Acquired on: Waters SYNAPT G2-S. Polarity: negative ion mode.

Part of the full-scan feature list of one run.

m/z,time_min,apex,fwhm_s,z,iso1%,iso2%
560.796,3.70,4.7e2,20,-,-,-
718.752,3.70,4.1e2,11,-,-,-
686.814,3.71,7.8e2,99,-,-,-
666.837,3.71,6.4e2,29,-,-,-
796.832,3.71,6.3e2,56,-,-,-
658.814,3.71,4.9e2,11,-,-,-
243.084,3.71,4.7e2,9,-,-,-
612.812,3.73,8.8e2,13,-,-,-
618.832,3.73,6.9e2,18,-,-,-
528.820,3.73,5.5e2,10,-,-,-
117.929,3.73,4.8e2,14,-,-,-
246.921,3.73,4.0e2,9,-,-,-
171.012,3.75,9.5e2,6,-,-,-
446.872,3.75,4.8e2,38,-,-,-
520.854,3.75,4.8e2,6,-,-,-
267.085,3.75,4.7e2,31,-,-,-
230.956,3.75,4.6e2,11,-,-,-
610.808,3.75,4.4e2,4,-,-,-
686.779,3.76,6.0e2,9,-,-,-
754.795,3.76,5.8e2,14,-,-,-
196.905,3.76,5.1e2,16,-,-,-
628.781,3.76,4.6e2,19,-,-,-
176.952,3.76,4.4e2,9,-,-,-
544.824,3.78,8.0e2,36,-,-,-
664.797,3.78,7.2e2,88,-,-,-
351.251,3.78,5.5e2,86,-,-,-
379.853,3.78,5.3e2,12,-,-,-
245.877,3.78,4.8e2,6,-,-,-
692.829,3.80,5.3e2,9,-,-,-
152.917,3.80,4.6e2,17,-,-,-
458.884,3.82,7.6e2,16,-,-,-
670.847,3.82,6.9e2,120,-,-,-
592.835,3.82,5.3e2,6,-,-,-
227.885,3.82,5.1e2,20,-,-,-
286.969,3.82,5.0e2,13,-,-,-
576.861,3.83,1.1e3,76,-,-,-
559.784,3.83,5.6e2,9,-,-,-
435.993,3.83,4.9e2,7,-,-,-
229.108,3.83,4.7e2,33,-,-,-
527.181,3.83,4.6e2,17,-,-,-
